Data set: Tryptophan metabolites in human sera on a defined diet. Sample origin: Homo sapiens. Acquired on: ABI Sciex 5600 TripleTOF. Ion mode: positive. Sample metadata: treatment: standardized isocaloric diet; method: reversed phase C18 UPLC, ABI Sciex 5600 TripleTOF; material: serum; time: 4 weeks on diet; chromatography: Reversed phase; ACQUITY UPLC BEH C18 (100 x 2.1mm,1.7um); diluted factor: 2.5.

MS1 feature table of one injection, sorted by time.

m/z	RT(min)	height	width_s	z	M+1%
134.083	6.44	1.2e2	30	-	-
169.141	6.44	1.2e2	30	-	-
174.129	6.44	8.3e1	18	-	-
305.192	6.44	8.0e1	16	-	-
111.053	6.44	7.2e1	18	-	-
317.197	6.48	1.1e2	9	-	-
299.182	6.52	8.5e2	16	-	-
87.051	6.52	7.2e2	7	-	-
153.106	6.52	4.5e2	11	-	-
128.081	6.52	1.2e2	80	-	-
167.088	6.52	8.8e1	23	-	-
135.093	6.52	7.9e1	46	-	-
156.120	6.52	7.6e1	25	-	-
219.126	6.52	7.5e1	32	-	-
236.195	6.56	5.2e2	37	-	-
171.014	6.56	4.3e2	7	-	-
211.130	6.56	2.8e2	14	-	-
237.199	6.56	2.0e2	9	-	-
270.311	6.56	1.2e2	46	-	-
295.152	6.56	1.1e2	18	-	-
253.209	6.56	1.0e2	32	-	-
85.948	6.56	1.0e2	113	-	-
55.015	6.56	6.0e1	18	-	-
251.156	6.59	1.9e2	30	-	-
139.089	6.59	1.7e2	14	-	-
115.949	6.59	5.7e1	32	-	-
56.015	6.59	4.7e1	18	-	-
125.108	6.63	2.5e2	12	-	-
143.120	6.63	1.5e2	14	-	-
142.135	6.63	7.5e1	14	-	-
120.092	6.63	7.1e1	23	-	-
160.150	6.63	5.4e1	16	-	-
246.199	6.67	2.3e2	21	-	-
109.111	6.71	4.5e2	9	-	-
179.089	6.71	3.2e2	9	-	-
167.123	6.71	2.4e2	23	-	-
193.105	6.71	2.3e2	18	-	-
399.310	6.71	1.7e2	14	-	-
113.069	6.71	1.7e2	12	-	-
280.186	6.71	1.4e2	18	-	-
249.139	6.71	1.4e2	37	-	-
140.001	6.71	1.2e2	18	-	-
223.193	6.71	1.1e2	9	-	-
131.130	6.71	1.1e2	14	-	-
152.085	6.71	1.1e2	51	-	-
261.178	6.71	1.0e2	34	-	-
102.020	6.71	9.8e1	7	-	-
235.160	6.71	9.6e1	30	-	-
393.349	6.71	7.4e1	18	-	-
74.942	6.71	7.2e1	55	-	-
347.247	6.75	8.3e2	9	-	-
97.974	6.75	5.3e2	78	-	-
260.064	6.75	5.2e2	9	-	-
152.031	6.75	4.8e2	7	-	-
199.050	6.75	3.5e2	9	-	-
141.972	6.75	3.4e2	60	-	-
327.119	6.75	3.3e2	14	-	-
325.263	6.75	3.1e2	11	-	-
181.104	6.75	2.9e2	9	-	-
215.047	6.75	2.3e2	14	-	-
191.960	6.75	1.7e2	9	-	-
112.007	6.75	1.7e2	9	-	-
109.075	6.75	1.6e2	23	-	-
209.101	6.75	1.3e2	12	-	-
138.000	6.75	9.5e1	80	-	-
163.092	6.75	9.5e1	14	-	-
166.069	6.75	8.8e1	18	-	-
149.073	6.75	7.9e1	21	-	-
158.097	6.75	7.6e1	44	-	-
130.097	6.75	7.5e1	21	-	-
115.098	6.75	7.2e1	9	-	-
172.010	6.75	7.0e1	28	-	-
147.059	6.75	6.9e1	23	-	-
144.997	6.75	6.4e1	21	-	-
223.119	6.79	7.7e2	7	-	-
183.120	6.79	4.9e2	9	-	-
244.181	6.79	2.9e2	11	-	-
208.153	6.79	2.6e2	11	-	-
221.142	6.79	2.1e2	14	-	-
170.137	6.79	1.6e2	34	-	-
209.140	6.79	1.6e2	23	-	-
155.017	6.79	1.4e2	39	-	-
123.127	6.79	1.0e2	16	-	-
177.109	6.79	8.3e1	32	-	-
139.125	6.86	8.1e2	9	-	-
121.112	6.86	6.8e2	9	-	-
267.152	6.90	6.1e2	12	-	-
137.109	6.90	2.8e2	18	-	-
119.097	6.90	2.6e2	21	-	-
91.512	6.90	7.6e1	108	-	-
115.952	6.90	6.2e1	16	-	-
239.116	6.94	9.3e2	9	-	-
124.976	6.94	8.3e2	67	-	-
186.976	6.94	5.4e2	44	-	-
335.167	6.94	5.3e2	18	-	-
208.967	6.94	4.6e2	23	-	-
128.963	6.94	4.5e2	90	-	-
205.108	6.94	4.2e2	21	-	-
236.966	6.94	4.2e2	18	-	-
229.168	6.94	4.0e2	25	-	-
143.973	6.94	3.9e2	21	-	-
190.954	6.94	3.8e2	21	-	-
140.107	6.94	3.8e2	12	-	-
84.966	6.94	3.0e2	30	-	-
361.229	6.94	2.9e2	14	-	-
161.029	6.94	2.9e2	9	-	-
157.982	6.94	2.7e2	21	-	-
241.279	6.94	2.6e2	18	-	-
336.168	6.94	2.6e2	18	-	-
225.983	6.94	2.5e2	9	-	-
383.339	6.94	2.3e2	16	-	-
97.962	6.94	2.2e2	25	-	-
223.159	6.94	2.1e2	18	-	-
116.984	6.94	1.9e2	21	-	-
186.242	6.94	1.8e2	16	-	-
127.087	6.94	1.7e2	30	-	-
215.996	6.94	1.7e2	9	-	-
184.118	6.94	1.7e2	9	-	-
392.338	6.94	1.7e2	25	-	-
154.104	6.94	1.4e2	9	-	-
99.957	6.94	1.4e2	46	-	-
235.119	6.94	1.4e2	12	-	-
175.133	6.94	1.4e2	28	-	-
218.951	6.94	1.3e2	18	-	-
154.982	6.94	1.3e2	21	-	-
258.128	6.94	1.2e2	14	-	-
413.320	6.94	1.2e2	30	-	-
102.021	6.94	1.2e2	18	-	-
132.975	6.94	1.1e2	39	-	-
148.948	6.94	1.1e2	12	-	-
135.057	6.94	9.0e1	32	-	-
193.941	6.94	8.9e1	32	-	-
84.951	6.94	8.9e1	44	-	-
138.109	6.94	7.5e1	25	-	-
143.948	6.94	6.2e1	48	-	-
105.078	6.94	5.9e1	18	-	-
81.944	6.94	5.8e1	25	-	-
111.090	6.98	1.1e2	14	-	-
185.109	6.98	7.1e1	18	-	-
83.946	6.98	5.4e1	21	-	-
310.239	7.02	4.9e2	12	-	-
353.361	7.02	3.8e2	16	-	-
465.330	7.02	2.8e2	9	-	-
213.137	7.02	2.2e2	23	-	-
230.168	7.02	2.1e2	14	-	-
207.124	7.02	2.0e2	21	-	-
195.139	7.02	1.9e2	14	-	-
275.922	7.02	1.7e2	14	-	-
158.133	7.02	1.6e2	12	-	-
279.155	7.02	1.5e2	28	-	-
161.113	7.02	1.4e2	14	-	-
137.074	7.02	1.3e2	21	-	-
234.122	7.02	1.1e2	21	-	-
367.345	7.02	1.1e2	71	-	-
175.057	7.02	1.1e2	16	-	-
144.079	7.02	1.0e2	69	-	-
178.141	7.02	9.7e1	16	-	-
197.106	7.02	9.5e1	28	-	-
142.138	7.02	9.2e1	18	-	-
171.097	7.02	7.9e1	25	-	-
218.891	7.02	7.6e1	28	-	-
145.114	7.02	6.9e1	16	-	-
149.059	7.05	2.0e2	16	-	-
391.279	7.09	5.7e2	21	-	-
126.976	7.09	4.4e2	92	-	-
135.129	7.09	4.3e2	11	-	-
369.293	7.09	2.9e2	18	-	-
149.107	7.09	2.7e2	55	-	-
225.283	7.09	2.0e2	11	-	-
234.008	7.09	1.9e2	34	-	-
336.173	7.09	1.6e2	25	-	-
175.995	7.09	1.6e2	18	-	-
371.148	7.09	1.6e2	41	-	-
172.995	7.09	1.6e2	46	-	-
132.078	7.09	1.6e2	37	-	-
167.934	7.09	1.5e2	37	-	-
303.920	7.09	1.4e2	34	-	-
243.911	7.09	1.3e2	18	-	-
191.957	7.09	1.3e2	28	-	-
118.948	7.09	1.2e2	9	-	-
144.116	7.09	1.2e2	92	-	-
162.013	7.09	1.1e2	32	-	-
111.972	7.09	1.1e2	14	-	-
87.950	7.09	9.5e1	76	-	-
213.172	7.09	9.4e1	25	-	-
212.905	7.09	8.9e1	16	-	-
124.050	7.09	8.7e1	21	-	-
108.970	7.09	8.5e1	39	-	-
135.092	7.09	7.3e1	12	-	-
104.966	7.09	5.6e1	18	-	-
242.202	7.13	3.8e2	14	-	-
235.019	7.13	2.5e2	23	-	-
123.065	7.13	2.4e2	90	-	-
264.188	7.13	1.8e2	11	-	-
131.980	7.13	1.6e2	34	-	-
262.887	7.13	1.2e2	14	-	-
110.018	7.13	8.6e1	48	-	-
186.005	7.13	6.9e1	30	-	-
115.098	7.13	5.8e1	18	-	-
116.081	7.13	5.7e1	34	-	-
120.091	7.13	5.7e1	34	-	-
166.066	7.13	5.6e1	18	-	-
83.055	7.13	5.6e1	21	-	-
79.060	7.13	5.1e1	23	-	-
81.058	7.13	4.6e1	14	-	-
198.169	7.17	5.6e2	11	-	-
319.167	7.17	4.7e2	9	-	-
199.117	7.17	4.4e2	11	-	-
165.107	7.17	1.7e2	103	-	-
209.103	7.17	1.6e2	14	-	-
102.100	7.17	1.4e2	11	-	-
256.184	7.17	1.4e2	9	-	-
155.098	7.17	1.3e2	28	-	-
143.094	7.17	1.2e2	16	-	-
182.980	7.17	1.2e2	39	-	-
101.950	7.17	1.2e2	44	-	-
102.962	7.17	7.5e1	30	-	-
239.180	7.17	6.5e1	23	-	-
142.980	7.25	2.3e2	44	-	-
211.155	7.25	1.8e2	18	-	-
392.280	7.25	1.5e2	11	-	-
146.074	7.25	1.4e2	23	-	-
315.213	7.25	1.3e2	28	-	-
230.201	7.25	1.1e2	30	-	-
211.123	7.25	1.1e2	14	-	-
268.135	7.25	9.8e1	18	-	-
185.135	7.28	9.9e2	12	1	12
293.169	7.28	2.0e2	16	-	-
191.126	7.28	1.3e2	16	-	-
275.919	7.28	1.2e2	16	-	-
133.942	7.28	8.6e1	30	-	-
223.194	7.28	6.8e1	21	-	-
131.963	7.28	5.0e1	11	-	-
126.972	7.32	3.1e2	12	-	-
183.125	7.32	7.5e1	18	-	-
342.119	7.36	5.3e2	9	-	-
252.185	7.36	5.0e2	11	-	-
317.232	7.36	3.6e2	14	-	-
254.177	7.36	3.5e2	9	-	-
201.135	7.36	1.7e2	16	-	-
305.194	7.36	1.6e2	25	-	-
235.196	7.36	1.5e2	25	-	-
163.092	7.36	1.0e2	21	-	-
219.088	7.36	9.1e1	12	-	-
149.074	7.36	8.8e1	25	-	-
138.069	7.36	6.0e1	18	-	-
107.095	7.40	7.4e2	9	-	-
272.066	7.40	6.4e2	14	-	-
253.135	7.40	5.8e2	14	-	-
143.120	7.40	5.8e2	11	-	-
135.093	7.40	5.8e2	7	-	-
269.168	7.40	4.9e2	14	-	-
301.182	7.40	2.8e2	32	-	-
261.160	7.40	1.4e2	28	-	-
371.361	7.40	1.4e2	69	-	-
355.153	7.40	1.3e2	53	-	-
186.170	7.40	1.2e2	14	-	-
220.207	7.40	1.2e2	32	-	-
249.140	7.40	8.8e1	30	-	-
157.102	7.44	9.7e2	11	-	-
153.107	7.44	7.4e2	9	-	-
151.090	7.44	6.1e2	11	-	-
344.135	7.44	6.1e2	11	-	-
123.091	7.44	5.8e2	11	-	-
83.092	7.44	5.1e2	14	-	-
111.090	7.44	3.9e2	18	-	-
256.191	7.44	3.3e2	18	-	-
137.108	7.44	2.9e2	18	-	-
139.088	7.44	2.5e2	14	-	-
93.077	7.44	2.1e2	14	-	-
203.075	7.44	2.1e2	55	-	-
156.121	7.44	1.8e2	16	-	-
187.080	7.44	1.7e2	69	-	-
210.133	7.44	1.2e2	21	-	-
163.130	7.44	1.1e2	18	-	-
132.078	7.44	9.4e1	18	-	-
101.068	7.48	6.2e2	9	-	-
271.121	7.48	5.2e2	9	-	-
111.054	7.48	4.3e2	9	-	-
139.125	7.48	4.0e2	21	-	-
278.228	7.48	3.8e2	9	-	-
289.092	7.48	3.3e2	9	-	-
83.055	7.48	2.9e2	9	-	-
277.135	7.48	2.8e2	9	-	-
69.998	7.48	2.7e2	18	-	-
71.934	7.48	2.6e2	23	-	-
413.325	7.48	2.5e2	21	-	-
140.082	7.48	1.8e2	21	-	-
167.087	7.48	1.7e2	14	-	-
430.357	7.48	1.2e2	16	-	-
217.883	7.48	1.0e2	30	-	-
59.052	7.48	7.4e1	51	-	-
197.138	7.51	6.5e2	14	-	-
179.126	7.51	1.7e2	16	-	-
311.269	7.55	6.0e2	14	-	-
55.937	7.55	3.1e2	101	-	-
197.103	7.55	2.9e2	16	-	-
72.942	7.55	2.4e2	48	-	-
74.065	7.55	7.9e1	97	-	-
85.001	7.55	6.9e1	41	-	-
225.137	7.59	9.8e2	16	-	-
133.114	7.59	8.2e2	12	-	-
226.167	7.59	8.0e2	14	-	-
151.127	7.59	7.4e2	12	-	-
351.267	7.59	6.3e2	18	-	-
252.187	7.59	6.2e2	9	-	-
435.310	7.59	5.2e2	16	-	-
130.062	7.59	4.0e2	9	-	-
212.187	7.59	3.4e2	11	-	-
140.107	7.59	3.1e2	21	-	-
85.071	7.59	2.9e2	14	-	-
279.192	7.59	1.8e2	67	-	-
155.097	7.59	1.3e2	44	-	-
300.180	7.63	8.1e2	25	-	-
81.076	7.63	5.0e2	14	-	-
392.337	7.63	1.7e2	16	-	-
221.142	7.63	1.5e2	12	-	-
147.128	7.63	1.2e2	14	-	-
109.111	7.67	7.7e2	9	-	-
151.090	7.67	7.6e2	12	-	-
211.156	7.67	5.4e2	16	-	-
95.093	7.67	5.3e2	9	-	-
141.105	7.67	5.1e2	11	-	-
361.264	7.67	4.9e2	25	-	-
257.165	7.67	3.4e2	18	-	-
241.169	7.67	2.3e2	32	-	-
160.113	7.67	1.4e2	30	-	-
212.154	7.67	1.1e2	21	-	-
384.345	7.67	9.0e1	37	-	-
252.154	7.67	6.1e1	21	-	-
245.143	7.71	2.2e2	14	-	-
241.135	7.71	1.6e2	16	-	-
235.195	7.71	1.5e2	44	-	-
90.954	7.71	1.4e2	30	-	-
140.001	7.71	1.1e2	34	-	-
239.264	7.71	1.0e2	67	-	-
201.031	7.71	6.4e1	37	-	-
255.155	7.74	2.2e2	18	-	-
195.141	7.74	1.2e2	37	-	-
268.183	7.78	4.9e2	11	-	-
199.117	7.78	4.3e2	14	-	-
97.973	7.78	3.3e2	41	-	-
185.136	7.78	3.2e2	11	-	-
339.279	7.78	3.1e2	18	-	-
183.096	7.78	2.2e2	9	-	-
457.356	7.78	1.6e2	14	-	-
98.992	7.78	1.5e2	11	-	-
362.267	7.78	1.5e2	16	-	-
253.208	7.78	1.4e2	62	-	-
270.310	7.78	1.2e2	53	-	-
327.120	7.78	1.1e2	25	-	-
155.062	7.78	1.1e2	11	-	-
224.095	7.78	1.1e2	23	-	-
182.981	7.78	9.6e1	53	-	-
271.304	7.78	9.2e1	18	-	-
154.103	7.78	6.3e1	21	-	-
330.117	7.82	4.9e2	11	-	-
239.153	7.82	4.2e2	14	-	-
479.345	7.82	4.0e2	16	-	-
199.154	7.82	2.3e2	14	-	-
171.166	7.82	2.1e2	18	-	-
261.158	7.82	1.9e2	11	-	-
167.088	7.82	1.2e2	21	-	-
229.064	7.82	1.0e2	16	-	-
142.135	7.82	9.4e1	23	-	-
242.168	7.82	8.8e1	16	-	-
370.403	7.82	8.1e1	14	-	-
355.113	7.82	7.4e1	25	-	-
311.185	7.86	4.4e2	18	-	-
271.186	7.86	3.4e2	18	-	-
170.138	7.86	2.7e2	11	-	-
235.121	7.86	2.0e2	21	-	-
234.009	7.86	1.3e2	46	-	-
191.955	7.86	1.2e2	23	-	-
219.125	7.86	1.1e2	16	-	-
279.153	7.86	1.1e2	46	-	-
138.992	7.86	8.6e1	18	-	-
97.109	7.86	7.8e1	14	-	-
172.151	7.90	9.9e2	9	-	-
166.104	7.90	5.6e2	9	-	-
391.333	7.90	3.9e2	71	1	42
157.138	7.90	3.8e2	7	-	-
121.112	7.90	2.8e2	9	-	-
120.091	7.90	2.7e2	9	-	-
381.321	7.90	1.7e2	18	-	-
130.098	7.90	8.3e1	76	-	-
223.193	7.90	8.2e1	21	-	-
89.947	7.94	7.8e2	28	-	-
115.974	7.94	6.7e2	25	-	-
186.976	7.94	5.3e2	16	1	14
114.981	7.94	3.5e2	25	-	-
143.973	7.94	3.3e2	28	-	-
100.965	7.94	3.1e2	28	-	-
251.158	7.94	2.8e2	12	-	-
97.963	7.94	1.8e2	16	-	-
353.361	7.94	1.8e2	51	-	-
279.193	7.94	1.8e2	14	-	-
393.348	7.94	1.7e2	14	-	-
155.019	7.94	1.6e2	12	-	-
413.317	7.94	1.5e2	14	-	-
